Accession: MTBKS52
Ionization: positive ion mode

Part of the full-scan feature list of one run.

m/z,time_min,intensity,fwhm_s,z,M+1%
549.523,15.11,4.8e1,9,-,-
468.457,15.11,4.4e1,3,-,-
497.514,15.11,3.2e1,5,-,-
665.678,15.11,2.5e1,4,-,-
196.001,15.12,2.1e1,5,-,-
109.020,15.12,1.6e1,4,-,-
101.510,15.13,4.1e1,16,-,-
115.965,15.13,3.3e1,10,-,-
482.473,15.14,7.2e1,9,-,-
287.892,15.14,1.5e1,4,-,-
499.491,15.15,2.1e1,5,-,-
496.487,15.16,8.6e1,5,-,-
692.695,15.16,2.6e1,4,-,-
103.962,15.16,2.3e1,8,-,-
596.608,15.17,8.5e1,4,-,-
666.633,15.17,3.5e1,4,-,-
645.603,15.17,2.3e1,5,-,-
669.687,15.17,1.6e1,5,-,-
663.675,15.18,3.0e1,6,-,-
186.001,15.18,2.9e1,5,-,-
575.521,15.19,4.2e1,4,-,-
672.625,15.19,4.1e1,6,-,-
533.501,15.19,3.1e1,5,-,-
603.538,15.19,3.1e1,4,-,-
608.598,15.20,8.3e1,5,-,-
602.563,15.20,6.6e1,5,-,-
195.994,15.20,1.9e1,5,-,-
113.968,15.20,4.3e1,15,-,-
561.533,15.20,4.2e1,4,-,-
582.598,15.21,8.0e1,12,-,-
100.017,15.21,6.1e1,4,-,-
609.631,15.22,4.4e1,5,-,-
658.618,15.23,4.7e1,7,-,-
224.993,15.23,4.5e1,15,-,-
154.979,15.23,3.5e1,8,-,-
158.963,15.23,3.2e1,5,-,-
674.631,15.24,4.0e1,3,-,-
617.600,15.24,3.8e1,4,-,-
633.639,15.24,3.3e1,5,-,-
604.588,15.25,8.6e1,8,-,-
142.994,15.25,5.5e1,4,-,-
471.327,15.25,5.1e1,4,-,-
101.010,15.25,3.8e1,9,-,-
628.585,15.25,3.3e1,8,-,-
354.932,15.25,2.9e1,4,-,-
111.279,15.25,2.9e1,18,-,-
684.638,15.25,2.7e1,4,-,-
146.982,15.25,4.9e1,11,-,-
369.300,15.25,4.2e1,4,-,-
670.630,15.25,3.2e1,4,-,-
354.951,15.27,2.2e1,6,-,-
100.014,15.28,7.2e1,20,-,-
555.568,15.29,4.8e1,3,-,-
427.306,15.30,7.4e1,6,-,-
621.612,15.30,6.3e1,6,-,-
509.483,15.30,5.5e1,4,-,-
557.473,15.30,1.7e1,4,-,-
466.441,15.31,4.5e1,5,-,-
666.676,15.31,4.4e1,5,-,-
470.476,15.31,4.3e1,4,-,-
688.657,15.31,4.3e1,2,-,-
694.705,15.31,2.5e1,5,-,-
453.776,15.31,1.9e1,5,-,-
549.523,15.32,6.4e1,4,-,-
100.017,15.33,6.1e1,3,-,-
114.018,15.33,4.1e1,25,-,-
115.965,15.34,2.1e1,5,-,-
655.651,15.34,1.8e1,5,-,-
630.606,15.35,8.2e1,5,-,-
598.603,15.35,3.9e1,6,-,-
577.623,15.35,2.9e1,6,-,-
586.535,15.36,6.8e1,6,-,-
638.650,15.36,6.0e1,4,-,-
111.278,15.36,2.1e1,12,-,-
629.571,15.37,3.3e1,5,-,-
478.442,15.37,2.8e1,4,-,-
113.966,15.38,4.1e1,8,-,-
485.475,15.38,2.9e1,5,-,-
522.481,15.39,8.1e1,4,-,-
482.467,15.39,6.2e1,4,-,-
702.683,15.39,3.6e1,7,-,-
779.540,15.39,3.3e1,3,-,-
100.013,15.40,6.1e1,3,-,-
647.632,15.41,4.4e1,5,-,-
101.019,15.41,2.9e1,8,-,-
549.523,15.42,6.9e1,3,-,-
623.618,15.42,5.4e1,8,-,-
706.701,15.42,2.9e1,5,-,-
114.015,15.43,2.9e1,5,-,-
115.965,15.43,2.2e1,4,-,-
241.885,15.46,3.1e1,7,-,-
638.669,15.47,6.2e1,4,-,-
516.427,15.47,3.1e1,6,-,-
541.541,15.48,6.6e1,8,-,-
544.488,15.48,5.2e1,5,-,-
628.589,15.49,6.1e1,4,-,-
611.646,15.49,4.7e1,5,-,-
567.584,15.50,7.9e1,3,-,-
658.621,15.51,6.8e1,8,-,-
561.524,15.51,6.6e1,4,-,-
621.623,15.51,6.1e1,7,-,-
100.015,15.51,5.5e1,19,-,-
778.548,15.52,4.8e1,6,-,-
688.665,15.53,5.6e1,6,-,-
547.496,15.53,4.1e1,6,-,-
667.692,15.53,3.0e1,4,-,-
654.654,15.54,4.6e1,5,-,-
529.528,15.54,2.6e1,7,-,-
637.655,15.55,5.4e1,9,-,-
427.302,15.55,4.0e1,3,-,-
684.667,15.55,3.9e1,5,-,-
691.691,15.57,3.2e1,6,-,-
531.413,15.57,2.9e1,6,-,-
671.625,15.57,2.9e1,5,-,-
158.970,15.58,4.5e1,5,-,-
481.439,15.58,3.3e1,4,-,-
747.698,15.58,1.6e1,4,-,-
499.484,15.58,3.3e1,5,-,-
103.958,15.58,2.4e1,15,-,-
624.629,15.59,8.7e1,4,-,-
484.484,15.59,5.8e1,4,-,-
145.958,15.59,5.7e1,9,-,-
598.592,15.59,5.7e1,5,-,-
658.634,15.61,7.5e1,5,-,-
224.991,15.61,3.4e1,5,-,-
516.452,15.62,3.6e1,5,-,-
660.645,15.63,8.3e1,13,-,-
605.584,15.63,7.0e1,5,-,-
654.544,15.63,1.9e1,4,-,-
649.632,15.64,6.2e1,4,-,-
567.565,15.65,8.1e1,3,-,-
647.639,15.65,6.2e1,4,-,-
458.477,15.65,3.5e1,5,-,-
478.427,15.65,3.4e1,5,-,-
685.619,15.65,2.4e1,4,-,-
497.465,15.66,4.3e1,4,-,-
687.642,15.67,2.6e1,6,-,-
492.452,15.68,5.0e1,4,-,-
413.278,15.68,3.9e1,8,-,-
691.698,15.68,3.2e1,5,-,-
676.666,15.69,7.2e1,5,-,-
572.523,15.69,6.9e1,6,-,-
525.512,15.69,6.8e1,4,-,-
527.542,15.69,4.8e1,5,-,-
607.611,15.69,8.5e1,7,-,-
563.529,15.69,8.2e1,10,-,-
661.643,15.69,6.2e1,4,-,-
583.613,15.69,4.6e1,7,-,-
480.447,15.70,5.4e1,3,-,-
533.504,15.70,3.4e1,3,-,-
494.810,15.70,2.8e1,6,-,-
468.443,15.71,5.0e1,5,-,-
528.553,15.71,4.9e1,4,-,-
511.488,15.71,4.7e1,4,-,-
549.510,15.72,7.0e1,4,-,-
642.596,15.72,6.3e1,5,-,-
655.647,15.72,3.0e1,7,-,-
476.419,15.72,2.1e1,3,-,-
188.975,15.72,1.9e1,4,-,-
498.504,15.73,8.7e1,8,-,-
704.694,15.73,5.6e1,5,-,-
158.966,15.73,3.5e1,4,-,-
937.587,15.74,8.3e1,9,-,-
443.337,15.74,2.0e1,5,-,-
591.570,15.74,8.3e1,11,-,-
249.932,15.74,1.7e1,5,-,-
519.463,15.75,3.3e1,5,-,-
605.597,15.76,8.1e1,4,-,-
672.635,15.77,6.8e1,6,-,-
686.659,15.77,5.6e1,3,-,-
544.500,15.79,5.1e1,6,-,-
635.635,15.80,7.7e1,7,-,-
690.680,15.80,6.9e1,5,-,-
549.518,15.80,6.7e1,3,-,-
525.515,15.80,5.9e1,4,-,-
103.955,15.80,2.2e1,6,-,-
539.536,15.80,7.2e1,3,-,-
633.607,15.81,6.1e1,4,-,-
441.309,15.81,3.9e1,3,-,-
679.685,15.81,3.8e1,4,-,-
496.489,15.82,8.8e1,5,-,-
518.483,15.82,6.0e1,5,-,-
718.742,15.82,4.1e1,2,-,-
603.566,15.83,6.9e1,7,-,-
645.628,15.83,5.8e1,6,-,-
139.992,15.84,7.0e1,3,-,-
140.995,15.84,6.6e1,3,-,-
670.618,15.84,6.5e1,5,-,-
535.493,15.84,6.2e1,4,-,-
628.580,15.85,8.0e1,6,-,-
611.622,15.85,5.2e1,3,-,-
103.960,15.85,2.6e1,11,-,-
112.520,15.86,7.3e1,16,-,-
158.968,15.86,4.9e1,9,-,-
688.683,15.87,8.1e1,8,-,-
223.990,15.88,7.1e1,4,-,-
758.759,15.88,1.6e1,5,-,-
101.509,15.88,1.6e1,5,-,-
556.561,15.89,6.5e1,6,-,-
619.550,15.89,5.4e1,4,-,-
